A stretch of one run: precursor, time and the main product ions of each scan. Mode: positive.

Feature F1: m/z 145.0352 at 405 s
[122.019, 100%]  [121.966, 39%]  [145.035, 26%]  [62.930, 15%]  [97.008, 12%]  [78.998, 6%]  [103.956, 5%]  [104.009, 4%]  [60.987, 3%]  [84.960, 3%]

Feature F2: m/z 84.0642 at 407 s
[56.050, 100%]  [67.055, 5%]  [54.029, 5%]

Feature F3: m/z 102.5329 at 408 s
[56.965, 100%]  [79.018, 34%]  [88.023, 19%]  [70.013, 12%]

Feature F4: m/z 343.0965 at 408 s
[297.064, 100%]  [253.074, 81%]  [56.965, 61%]  [279.053, 53%]  [149.048, 41%]  [271.085, 34%]  [302.069, 23%]  [197.012, 23%]  [320.079, 23%]  [276.090, 18%]

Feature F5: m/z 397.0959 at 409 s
[91.055, 100%]  [297.063, 21%]  [397.094, 20%]  [253.074, 19%]  [56.965, 16%]  [279.053, 12%]  [149.048, 9%]  [271.085, 8%]  [302.069, 7%]  [197.012, 6%]

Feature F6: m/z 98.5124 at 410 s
[56.965, 100%]  [57.045, 6%]  [70.066, 3%]  [55.055, 2%]  [81.045, 2%]

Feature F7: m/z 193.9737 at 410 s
[135.044, 100%]  [58.066, 25%]  [107.049, 17%]

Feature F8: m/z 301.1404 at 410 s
[301.139, 100%]  [236.921, 9%]  [84.960, 7%]  [110.972, 7%]  [208.154, 6%]  [202.112, 5%]  [132.991, 5%]  [143.961, 5%]

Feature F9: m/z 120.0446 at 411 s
[102.092, 100%]  [120.045, 14%]  [84.997, 6%]

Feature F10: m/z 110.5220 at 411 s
[87.004, 100%]  [88.005, 20%]  [96.010, 12%]  [97.010, 12%]  [77.999, 11%]  [56.965, 11%]  [88.024, 10%]  [99.014, 9%]  [60.045, 6%]  [90.948, 5%]

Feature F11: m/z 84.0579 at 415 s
[84.056, 100%]  [56.050, 55%]

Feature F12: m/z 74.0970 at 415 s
[74.097, 100%]  [56.050, 12%]  [57.034, 9%]  [71.460, 2%]

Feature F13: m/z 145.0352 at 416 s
[122.019, 100%]  [121.966, 52%]  [62.930, 25%]  [145.035, 20%]  [97.008, 16%]  [78.998, 7%]  [103.956, 7%]  [104.009, 5%]  [84.960, 4%]  [140.030, 2%]

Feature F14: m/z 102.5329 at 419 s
[56.965, 100%]  [79.018, 31%]  [88.023, 16%]  [70.013, 7%]

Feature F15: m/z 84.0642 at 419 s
[56.050, 100%]

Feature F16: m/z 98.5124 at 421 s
[56.965, 100%]  [57.045, 8%]  [56.050, 2%]

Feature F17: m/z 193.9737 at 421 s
[135.044, 100%]  [58.066, 25%]  [107.049, 16%]  [170.958, 3%]

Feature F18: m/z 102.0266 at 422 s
[56.965, 100%]  [79.018, 48%]  [88.023, 22%]  [70.013, 17%]

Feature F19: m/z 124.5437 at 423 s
[83.061, 100%]  [107.061, 29%]  [84.056, 20%]  [84.045, 19%]

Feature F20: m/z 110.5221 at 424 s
[87.004, 100%]  [88.005, 19%]  [97.010, 14%]  [77.999, 14%]  [96.010, 12%]  [88.023, 11%]  [56.965, 7%]  [99.014, 7%]  [72.938, 7%]  [69.045, 6%]

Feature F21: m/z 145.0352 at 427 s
[122.019, 100%]  [121.966, 79%]  [62.930, 37%]  [145.035, 27%]  [103.956, 12%]  [97.008, 10%]  [78.998, 7%]  [120.024, 4%]  [84.960, 3%]  [140.030, 3%]

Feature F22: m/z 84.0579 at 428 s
[84.056, 100%]  [56.050, 61%]  [78.872, 3%]

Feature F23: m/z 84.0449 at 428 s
[84.045, 100%]  [56.050, 20%]

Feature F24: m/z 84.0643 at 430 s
[56.050, 100%]  [67.055, 6%]  [50.060, 6%]  [67.030, 6%]

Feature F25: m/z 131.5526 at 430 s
[86.097, 100%]  [122.019, 45%]  [99.004, 23%]  [69.070, 3%]  [97.008, 3%]

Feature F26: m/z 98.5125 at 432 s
[56.965, 100%]  [57.045, 11%]  [70.066, 5%]  [81.045, 2%]

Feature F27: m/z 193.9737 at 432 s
[135.044, 100%]  [58.066, 27%]  [107.049, 16%]  [170.958, 3%]

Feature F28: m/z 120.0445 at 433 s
[102.092, 100%]  [74.061, 11%]  [102.947, 7%]  [104.138, 6%]  [56.940, 6%]

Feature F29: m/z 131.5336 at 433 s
[86.097, 100%]  [122.019, 39%]  [99.004, 15%]  [69.070, 3%]  [97.008, 3%]

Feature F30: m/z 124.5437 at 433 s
[83.061, 100%]  [107.061, 30%]  [84.056, 25%]  [84.045, 13%]

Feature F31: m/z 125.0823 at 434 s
[125.082, 100%]  [84.056, 11%]  [84.045, 9%]  [83.061, 1%]  [83.049, 1%]

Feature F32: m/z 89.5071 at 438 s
[72.081, 100%]  [70.280, 41%]  [72.045, 12%]  [61.029, 8%]  [70.276, 6%]  [67.595, 6%]

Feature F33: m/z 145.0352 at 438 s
[121.966, 100%]  [122.019, 67%]  [62.930, 38%]  [145.035, 22%]  [97.008, 9%]  [103.956, 8%]  [84.960, 3%]  [78.998, 2%]  [104.009, 2%]  [140.030, 2%]

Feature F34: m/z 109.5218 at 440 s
[87.004, 100%]  [77.999, 12%]  [96.010, 12%]  [72.938, 5%]  [69.045, 4%]  [98.014, 4%]  [86.007, 4%]  [90.948, 4%]  [68.994, 2%]

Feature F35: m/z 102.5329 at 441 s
[56.965, 100%]  [79.018, 46%]  [88.024, 20%]  [70.013, 11%]

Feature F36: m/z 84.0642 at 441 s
[56.050, 100%]  [69.058, 8%]

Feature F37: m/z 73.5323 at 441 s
[56.050, 100%]  [57.034, 18%]  [64.561, 15%]

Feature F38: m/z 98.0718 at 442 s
[98.072, 100%]  [56.965, 82%]  [57.045, 6%]  [70.066, 2%]

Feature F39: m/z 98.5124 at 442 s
[56.965, 100%]  [57.045, 5%]  [70.065, 4%]  [56.050, 3%]  [55.055, 3%]  [76.022, 3%]

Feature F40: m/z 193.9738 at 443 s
[135.044, 100%]  [58.066, 27%]  [107.049, 19%]  [176.071, 3%]

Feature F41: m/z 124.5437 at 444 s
[83.061, 100%]  [107.060, 30%]  [84.056, 18%]  [84.045, 12%]

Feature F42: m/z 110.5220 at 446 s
[87.004, 100%]  [88.005, 29%]  [97.010, 20%]  [77.999, 15%]  [96.010, 14%]  [72.938, 9%]  [99.014, 8%]  [88.023, 8%]  [69.045, 7%]  [56.965, 6%]

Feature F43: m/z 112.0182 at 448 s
[89.002, 100%]  [98.008, 74%]  [112.018, 27%]  [77.013, 24%]  [56.966, 22%]  [84.081, 8%]  [61.040, 7%]  [58.975, 5%]  [58.060, 5%]

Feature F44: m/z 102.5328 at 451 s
[56.965, 100%]  [79.018, 42%]  [88.024, 20%]  [70.013, 12%]

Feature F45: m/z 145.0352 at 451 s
[121.966, 100%]  [62.930, 46%]  [122.019, 35%]  [145.035, 13%]  [103.956, 12%]  [84.960, 2%]

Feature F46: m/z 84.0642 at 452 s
[56.050, 100%]  [79.008, 6%]

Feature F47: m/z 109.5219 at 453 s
[87.004, 100%]  [77.999, 15%]  [96.010, 13%]  [69.045, 6%]  [98.014, 4%]  [72.937, 4%]  [86.007, 3%]  [90.948, 3%]  [93.045, 2%]

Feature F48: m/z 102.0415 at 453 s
[56.965, 100%]  [79.018, 54%]  [88.024, 26%]  [70.013, 15%]

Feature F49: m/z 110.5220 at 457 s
[87.004, 100%]  [88.005, 35%]  [97.010, 19%]  [77.999, 14%]  [96.010, 11%]  [99.014, 8%]  [69.045, 7%]  [72.938, 6%]  [56.965, 6%]  [90.948, 5%]

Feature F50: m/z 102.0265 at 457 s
[56.965, 100%]  [79.018, 45%]  [88.023, 19%]  [70.013, 13%]

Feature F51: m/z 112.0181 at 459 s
[89.002, 100%]  [98.008, 59%]  [112.018, 17%]  [77.013, 7%]  [88.005, 6%]  [56.966, 5%]  [86.018, 5%]  [100.011, 5%]  [68.008, 4%]

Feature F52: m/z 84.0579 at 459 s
[84.056, 100%]  [56.050, 51%]  [52.081, 3%]

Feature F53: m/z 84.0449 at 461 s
[84.045, 100%]  [56.050, 20%]

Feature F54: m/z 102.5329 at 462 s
[56.965, 100%]  [79.018, 47%]  [88.023, 17%]  [70.013, 9%]  [50.058, 2%]

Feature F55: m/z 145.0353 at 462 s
[121.966, 100%]  [62.930, 43%]  [122.019, 25%]  [103.956, 10%]  [145.035, 7%]  [84.960, 3%]

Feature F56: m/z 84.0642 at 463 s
[56.050, 100%]  [55.055, 8%]

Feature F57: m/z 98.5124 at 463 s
[56.965, 100%]  [57.045, 31%]  [70.066, 5%]  [81.045, 5%]

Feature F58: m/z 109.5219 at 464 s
[87.004, 100%]  [77.999, 13%]  [96.010, 12%]  [69.045, 5%]  [98.014, 5%]  [86.007, 5%]  [72.938, 4%]  [68.994, 3%]

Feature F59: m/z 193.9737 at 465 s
[135.044, 100%]  [58.066, 30%]  [107.049, 22%]  [70.884, 4%]  [176.070, 2%]

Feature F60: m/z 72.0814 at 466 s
[72.081, 100%]  [55.055, 41%]  [57.058, 11%]  [55.019, 2%]

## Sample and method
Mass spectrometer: Q Exactive Plus
Study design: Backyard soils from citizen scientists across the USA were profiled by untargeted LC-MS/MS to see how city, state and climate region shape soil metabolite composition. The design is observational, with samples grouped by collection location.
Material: backyard soil
Extract: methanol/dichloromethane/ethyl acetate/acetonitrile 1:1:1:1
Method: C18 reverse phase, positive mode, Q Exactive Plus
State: TN
Setting: city: Knoxville
Dataset: Universtiy of Oklahoma USA soils 2019
Accession: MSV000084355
